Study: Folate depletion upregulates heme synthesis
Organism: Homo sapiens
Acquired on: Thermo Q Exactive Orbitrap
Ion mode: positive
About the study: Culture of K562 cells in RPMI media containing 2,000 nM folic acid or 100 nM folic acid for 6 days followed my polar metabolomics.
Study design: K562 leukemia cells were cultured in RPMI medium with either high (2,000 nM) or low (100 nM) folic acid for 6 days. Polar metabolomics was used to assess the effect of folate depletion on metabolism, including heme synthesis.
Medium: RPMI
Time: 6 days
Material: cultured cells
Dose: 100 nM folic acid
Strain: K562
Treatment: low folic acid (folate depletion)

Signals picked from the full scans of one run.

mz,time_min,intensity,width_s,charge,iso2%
356.098,1.94,1.4e6,22,-,-
319.066,1.94,1.2e6,9,-,-
210.040,1.94,1.2e6,9,-,-
169.086,1.94,1.1e6,11,-,-
113.060,1.94,1.1e6,15,-,-
210.076,1.94,1.0e6,9,-,-
346.113,1.94,9.8e5,15,-,-
234.134,1.94,8.9e5,9,-,-
405.151,1.94,8.2e5,11,-,-
328.066,1.94,8.1e5,13,-,-
328.103,1.94,8.0e5,28,-,-
161.045,1.94,7.7e5,11,-,-
353.098,1.94,7.4e5,17,-,-
435.125,1.94,7.0e5,13,-,-
391.171,1.94,6.3e5,13,-,-
271.129,1.94,5.7e5,13,-,-
370.113,1.94,5.3e5,11,-,-
260.113,1.94,5.0e5,15,-,-
114.055,1.94,4.9e5,9,-,-
329.134,1.94,4.8e5,9,-,-
302.305,1.94,4.5e5,17,-,-
359.145,1.94,4.5e5,9,-,-
392.119,1.94,4.5e5,9,-,-
447.161,1.94,4.5e5,9,-,-
468.114,1.94,4.3e5,9,-,-
520.339,1.94,3.7e5,15,-,-
282.061,1.94,3.5e5,9,-,-
360.129,1.97,1.2e6,11,-,-
303.119,1.97,1.1e6,13,-,-
326.087,1.97,1.1e6,15,-,-
297.072,1.97,9.3e5,11,-,-
402.103,1.97,9.3e5,15,-,-
445.145,1.97,8.7e5,11,-,-
270.097,1.97,8.4e5,11,-,-
310.113,1.97,8.1e5,13,-,-
338.145,1.97,7.7e5,11,-,-
413.119,1.97,7.2e5,13,-,-
339.082,1.97,6.4e5,9,-,-
372.092,1.97,6.3e5,32,-,-
287.076,1.97,5.9e5,11,-,-
383.109,1.97,5.6e5,11,-,-
263.076,1.97,5.3e5,15,-,-
415.135,1.97,5.2e5,15,-,-
354.082,1.97,4.5e5,17,-,-
347.145,1.97,4.0e5,15,-,-
242.102,1.97,3.8e5,9,-,-
401.156,1.97,3.7e5,11,-,-
407.166,1.97,3.4e5,11,-,-
241.082,2.01,1.2e6,11,-,-
219.050,2.01,1.2e6,9,-,-
123.008,2.01,1.2e6,9,-,-
342.082,2.01,1.2e6,17,-,-
116.034,2.01,9.9e5,9,-,-
324.071,2.01,8.6e5,13,-,-
191.055,2.01,8.3e5,9,-,-
237.196,2.01,8.1e5,108,-,-
257.066,2.01,7.9e5,11,-,-
327.082,2.01,7.1e5,13,-,-
225.040,2.01,6.9e5,9,-,-
350.145,2.01,6.8e5,15,-,-
335.145,2.01,5.6e5,11,-,-
341.098,2.01,5.5e5,9,-,-
329.098,2.01,5.4e5,45,-,-
230.248,2.01,5.2e5,9,-,-
116.071,2.01,4.7e5,9,-,-
417.150,2.01,4.6e5,15,-,-
371.109,2.01,4.5e5,11,-,-
312.108,2.01,4.5e5,17,-,-
248.113,2.01,4.0e5,11,-,-
238.071,2.01,3.3e5,13,-,-
363.140,2.01,2.8e5,11,-,-
328.114,2.05,1.3e6,9,-,-
239.066,2.05,1.2e6,15,-,-
425.177,2.05,1.1e6,9,-,-
347.109,2.05,9.2e5,9,-,-
284.076,2.05,8.4e5,30,-,-
380.119,2.05,7.2e5,19,-,-
361.124,2.05,6.5e5,24,-,-
268.103,2.05,6.4e5,11,-,-
408.150,2.05,6.3e5,13,-,-
385.088,2.05,6.3e5,9,-,-
323.145,2.05,5.4e5,17,-,-
240.087,2.05,4.5e5,17,-,-
375.140,2.05,3.9e5,11,-,-
274.274,2.08,1.3e6,17,-,-
271.093,2.08,1.3e6,66,-,-
330.082,2.08,8.4e5,34,-,-
194.045,2.08,7.3e5,13,-,-
226.035,2.08,6.7e5,19,-,-
211.108,2.08,5.6e5,9,-,-
190.108,2.08,5.3e5,15,-,-
180.066,2.08,5.2e5,9,-,-
373.124,2.08,4.5e5,15,-,-
369.093,2.08,4.3e5,13,-,-
432.311,2.08,4.2e5,9,-,-
308.134,2.08,3.6e5,9,-,-
308.076,2.08,2.3e5,6,-,-
141.018,2.12,1.4e6,11,-,-
253.082,2.12,1.1e6,17,-,-
169.013,2.12,1.1e6,15,-,-
188.092,2.12,1.0e6,19,-,-
113.023,2.12,9.2e5,9,-,-
394.135,2.12,9.2e5,24,-,-
173.045,2.12,6.2e5,13,-,-
245.066,2.12,5.2e5,24,-,-
152.034,2.12,5.0e5,11,-,-
331.066,2.12,4.5e5,9,-,-
280.103,2.12,4.5e5,13,-,-
282.061,2.12,4.2e5,9,-,-
231.064,2.15,1.4e6,11,-,-
216.050,2.15,1.3e6,15,-,-
233.077,2.15,1.3e6,9,-,-
151.050,2.15,1.2e6,13,-,-
199.043,2.15,1.1e6,11,-,-
88.039,2.15,9.0e5,9,-,-
241.034,2.15,8.2e5,9,-,-
194.118,2.15,6.4e5,11,-,-
423.161,2.15,5.7e5,30,-,-
217.071,2.15,5.5e5,11,-,-
235.071,2.15,4.6e5,13,-,-
113.108,2.15,4.2e5,11,-,-
286.092,2.19,1.5e6,21,-,-
213.040,2.19,1.5e6,15,-,-
263.124,2.19,1.4e6,9,-,-
395.166,2.19,1.3e6,11,-,-
146.045,2.19,9.8e5,11,-,-
286.056,2.19,9.0e5,19,-,-
180.029,2.19,8.7e5,13,-,-
269.113,2.19,7.0e5,17,-,-
265.082,2.19,6.8e5,19,-,-
287.124,2.19,6.4e5,15,-,-
114.092,2.19,5.2e5,11,-,-
293.077,2.19,5.1e5,24,-,-
297.061,2.19,5.1e5,13,-,-
362.072,2.22,1.5e6,9,-,-
291.071,2.22,1.5e6,11,-,-
318.082,2.22,1.4e6,26,-,-
407.130,2.22,1.2e6,6,-,-
227.103,2.22,1.2e6,15,-,-
301.103,2.22,1.2e6,32,-,-
182.082,2.22,1.2e6,9,-,-
276.108,2.22,1.1e6,28,-,-
289.055,2.22,1.1e6,9,-,-
273.061,2.22,1.1e6,15,-,-
313.103,2.22,1.1e6,15,-,-
287.087,2.22,1.0e6,13,-,-
333.129,2.22,1.0e6,24,-,-
126.055,2.22,1.0e6,13,-,-
334.113,2.22,9.9e5,30,-,-
197.045,2.22,9.8e5,13,-,-
378.103,2.22,9.6e5,19,-,-
132.066,2.22,9.6e5,15,-,-
165.066,2.22,9.4e5,11,-,-
255.097,2.22,8.7e5,32,-,-
199.024,2.22,8.6e5,9,-,-
158.081,2.22,8.4e5,19,-,-
254.077,2.22,7.9e5,9,-,-
327.119,2.22,7.9e5,13,-,-
304.066,2.22,7.9e5,13,-,-
315.119,2.22,7.8e5,19,-,-
297.108,2.22,7.1e5,30,-,-
363.140,2.22,7.1e5,13,-,-
285.108,2.22,6.7e5,39,-,-
311.087,2.22,6.6e5,37,-,-
299.087,2.22,6.0e5,43,-,-
138.055,2.22,5.8e5,11,-,-
267.098,2.22,5.7e5,39,-,-
271.045,2.22,5.4e5,9,-,-
268.081,2.22,5.4e5,30,-,-
229.071,2.22,5.2e5,11,-,-
247.093,2.22,5.2e5,24,-,-
296.076,2.22,4.9e5,9,-,-
268.045,2.22,4.9e5,30,-,-
371.109,2.22,4.7e5,11,-,-
368.119,2.22,4.6e5,13,-,-
383.109,2.22,4.6e5,9,-,-
367.114,2.22,4.5e5,13,-,-
237.087,2.22,3.9e5,15,-,-
277.103,2.22,3.9e5,9,-,-
133.050,2.22,3.4e5,9,-,-
256.045,2.26,1.4e6,11,-,-
213.051,2.26,1.3e6,13,-,-
259.093,2.26,1.3e6,21,-,-
352.087,2.26,1.3e6,11,-,-
217.082,2.26,1.2e6,13,-,-
117.055,2.26,1.0e6,11,-,-
168.066,2.26,9.8e5,34,-,-
295.092,2.26,9.7e5,30,-,-
343.113,2.26,9.6e5,30,-,-
269.077,2.26,9.4e5,24,-,-
157.050,2.26,9.3e5,17,-,-
335.061,2.26,9.1e5,9,-,-
310.092,2.26,9.0e5,11,-,-
90.055,2.26,8.6e5,9,-,-
134.081,2.26,7.6e5,9,-,-
345.129,2.26,7.3e5,28,-,-
251.066,2.26,7.0e5,19,-,-
308.087,2.26,6.7e5,6,-,-
323.124,2.26,6.7e5,9,-,-
355.114,2.26,6.6e5,13,-,-
230.102,2.26,6.5e5,28,-,-
315.082,2.26,6.3e5,9,-,-
387.103,2.26,6.1e5,15,-,-
317.098,2.26,5.7e5,34,-,-
123.055,2.26,5.6e5,11,-,-
317.050,2.26,5.5e5,11,-,-
327.082,2.26,5.3e5,13,-,-
299.124,2.26,5.0e5,17,-,-
323.088,2.26,4.6e5,41,-,-
393.151,2.26,4.3e5,11,-,-
308.098,2.26,4.2e5,10,-,-
730.539,2.26,3.4e5,13,-,-
404.119,2.30,1.0e6,17,-,-
390.103,2.30,9.5e5,13,-,-
333.093,2.30,7.7e5,13,-,-
324.108,2.30,6.4e5,11,-,-
319.114,2.30,6.1e5,28,-,-
322.077,2.33,9.5e5,13,-,-
365.155,2.33,7.7e5,15,-,-
343.006,2.33,7.4e5,11,-,-
215.055,2.33,5.2e5,17,-,-
346.077,2.33,4.8e5,26,-,-
211.181,2.33,4.1e5,36,-,-
210.197,2.33,3.7e5,108,-,-
265.032,2.33,3.5e5,9,-,-
212.092,2.37,1.2e6,13,-,-
195.077,2.37,1.0e6,17,-,-
195.040,2.37,9.8e5,13,-,-
183.040,2.37,8.5e5,17,-,-
302.123,2.37,8.2e5,21,-,-
244.118,2.37,7.2e5,13,-,-
255.013,2.37,7.2e5,11,-,-
285.061,2.37,5.8e5,24,-,-
152.034,2.37,4.4e5,47,-,-
190.108,2.37,4.3e5,75,-,-
307.113,2.37,4.0e5,9,-,-
351.140,2.37,4.0e5,24,-,-
235.101,2.37,4.0e5,15,-,-
213.059,2.37,4.0e5,19,-,-
528.100,2.37,3.7e5,19,-,-
718.574,2.37,2.7e5,15,-,-
114.091,2.40,1.1e6,13,-,-
121.076,2.40,1.1e6,13,-,-
145.050,2.40,9.2e5,13,-,-
222.088,2.40,6.4e5,17,-,-
127.039,2.40,6.2e5,19,-,-
210.040,2.40,5.6e5,28,-,-
152.048,2.40,5.0e5,28,-,-
294.082,2.40,4.9e5,26,-,-
96.044,2.40,4.6e5,9,-,-
348.129,2.40,3.9e5,17,-,-
416.083,2.40,3.4e5,19,-,-
270.108,2.40,3.3e5,19,-,-
268.139,2.40,3.3e5,11,-,-
283.056,2.40,2.3e5,11,-,-
117.063,2.44,1.2e6,11,-,-
205.071,2.44,1.0e6,13,-,-
153.066,2.44,9.3e5,17,-,-
316.066,2.44,7.6e5,24,-,-
221.053,2.44,7.3e5,13,-,-
240.087,2.44,6.5e5,19,-,-
408.114,2.44,4.9e5,19,-,-
313.067,2.44,4.9e5,21,-,-
175.072,2.44,4.6e5,13,-,-
244.129,2.44,3.4e5,9,-,-
200.111,2.44,3.1e5,13,-,-
317.134,2.44,3.0e5,13,-,-
158.154,2.44,2.9e5,15,-,-
228.123,2.44,2.8e5,9,-,-
166.050,2.47,1.0e6,24,-,-
169.134,2.47,8.6e5,15,-,-
212.067,2.47,6.5e5,13,-,-
282.082,2.47,5.6e5,24,-,-
257.066,2.47,4.5e5,13,-,-
182.093,2.47,4.4e5,17,-,-
160.076,2.47,4.3e5,11,-,-
312.119,2.47,4.0e5,17,-,-
172.024,2.47,3.7e5,9,-,-
240.108,2.47,3.3e5,11,-,-
200.069,2.47,3.1e5,11,-,-
347.108,2.47,2.5e5,11,-,-
308.135,2.47,2.2e5,6,-,-
244.264,2.51,8.9e5,30,-,-
310.113,2.51,8.7e5,15,-,-
181.026,2.51,8.1e5,9,-,-
149.071,2.51,6.5e5,13,-,-
341.098,2.51,5.6e5,47,-,-
207.077,2.51,4.4e5,11,-,-
95.060,2.51,3.9e5,17,-,-
370.135,2.51,3.4e5,9,-,-
267.119,2.51,3.3e5,9,-,-
814.688,2.51,2.3e5,17,-,-
273.072,2.55,1.5e6,30,-,-
272.124,2.55,1.5e6,24,-,-
218.102,2.55,8.3e5,24,-,-
291.071,2.55,7.9e5,17,-,-
138.092,2.55,7.6e5,13,-,-
394.135,2.55,6.7e5,13,-,-
281.077,2.55,5.7e5,43,-,-
329.050,2.55,4.6e5,15,-,-
345.166,2.55,4.1e5,9,-,-
208.072,2.55,3.8e5,21,-,-
282.118,2.55,3.7e5,15,-,-
128.071,2.55,3.5e5,9,-,-
304.067,2.55,3.2e5,11,-,-
326.145,2.55,2.7e5,11,-,-
263.076,2.55,2.2e5,9,-,-
277.199,2.55,2.2e5,9,-,-
222.040,2.58,1.4e6,15,-,-
231.050,2.58,1.3e6,19,-,-
245.006,2.58,9.0e5,21,-,-
260.113,2.58,7.7e5,21,-,-
294.119,2.58,7.5e5,15,-,-
199.024,2.58,6.3e5,15,-,-
203.066,2.58,5.8e5,24,-,-
366.103,2.58,3.6e5,28,-,-
170.097,2.58,3.5e5,26,-,-
138.019,2.58,3.3e5,15,-,-
183.113,2.58,3.2e5,9,-,-
313.056,2.58,3.1e5,11,-,-
155.034,2.58,2.3e5,9,-,-
299.038,2.62,1.1e6,15,-,-
271.044,2.62,9.7e5,15,-,-
243.061,2.62,3.4e5,15,-,-
130.159,2.62,2.5e5,24,-,-
128.047,2.65,8.2e5,13,-,-
140.071,2.65,6.1e5,39,-,-
104.034,2.65,4.3e5,9,-,-
178.098,2.65,4.2e5,17,-,-
213.040,2.65,3.0e5,21,-,-
247.129,2.65,2.7e5,17,-,-
259.129,2.65,2.4e5,11,-,-
836.614,2.65,2.3e5,9,-,-
336.093,2.65,2.3e5,13,-,-
807.573,2.65,2.1e5,11,-,-
173.045,2.69,1.4e6,13,-,-
285.001,2.69,1.4e6,15,-,-
185.045,2.69,1.4e6,19,-,-
113.023,2.69,1.3e6,17,-,-
129.018,2.69,1.1e6,15,-,-
257.077,2.69,1.0e6,47,-,-
312.093,2.69,9.9e5,19,-,-
291.009,2.69,8.1e5,17,-,-
340.124,2.69,7.8e5,28,-,-
76.039,2.69,6.5e5,21,-,-
317.048,2.69,4.4e5,19,-,-
157.050,2.69,4.1e5,15,-,-
91.054,2.69,4.0e5,19,-,-
168.123,2.69,4.0e5,9,-,-
282.060,2.69,3.7e5,17,-,-
205.082,2.69,3.5e5,13,-,-
125.024,2.69,3.1e5,11,-,-
347.061,2.69,2.9e5,9,-,-
245.066,2.69,2.9e5,21,-,-
372.092,2.69,2.5e5,9,-,-
191.055,2.72,1.5e6,13,-,-
251.016,2.72,1.4e6,17,-,-
246.061,2.72,1.2e6,24,-,-
275.088,2.72,7.2e5,32,-,-
187.024,2.72,6.8e5,15,-,-
87.052,2.72,5.2e5,9,-,-
159.077,2.72,5.1e5,15,-,-
130.086,2.72,5.0e5,15,-,-
350.048,2.72,4.9e5,13,-,-
282.109,2.72,4.4e5,15,-,-
279.119,2.72,4.2e5,34,-,-
249.135,2.72,4.0e5,13,-,-
334.077,2.72,3.8e5,17,-,-
318.130,2.72,3.6e5,26,-,-
392.119,2.72,2.9e5,11,-,-
404.083,2.72,2.8e5,9,-,-
219.098,2.72,2.8e5,15,-,-
211.024,2.72,2.7e5,13,-,-
199.061,2.72,2.4e5,17,-,-
361.124,2.72,1.7e5,9,-,-
217.107,2.76,1.4e6,26,-,-
146.045,2.76,1.2e6,13,-,-
210.076,2.76,1.2e6,17,-,-
305.087,2.76,8.8e5,15,-,-
166.014,2.76,7.5e5,15,-,-
181.025,2.76,6.0e5,11,-,-
384.114,2.76,4.2e5,11,-,-
115.050,2.76,3.6e5,9,-,-
119.034,2.76,3.3e5,17,-,-
131.034,2.76,2.8e5,9,-,-
402.103,2.76,2.7e5,28,-,-
342.103,2.76,2.5e5,11,-,-
238.071,2.80,1.3e6,21,-,-
261.108,2.80,1.2e6,21,-,-
225.051,2.80,7.8e5,17,-,-
193.061,2.80,7.3e5,17,-,-
145.061,2.80,5.0e5,13,-,-
206.045,2.80,4.8e5,19,-,-
274.056,2.80,4.2e5,24,-,-
162.040,2.80,4.1e5,9,-,-
175.050,2.80,3.9e5,13,-,-
226.119,2.80,3.9e5,36,-,-
100.039,2.80,3.1e5,11,-,-
194.093,2.80,2.9e5,9,-,-
165.019,2.80,2.4e5,13,-,-
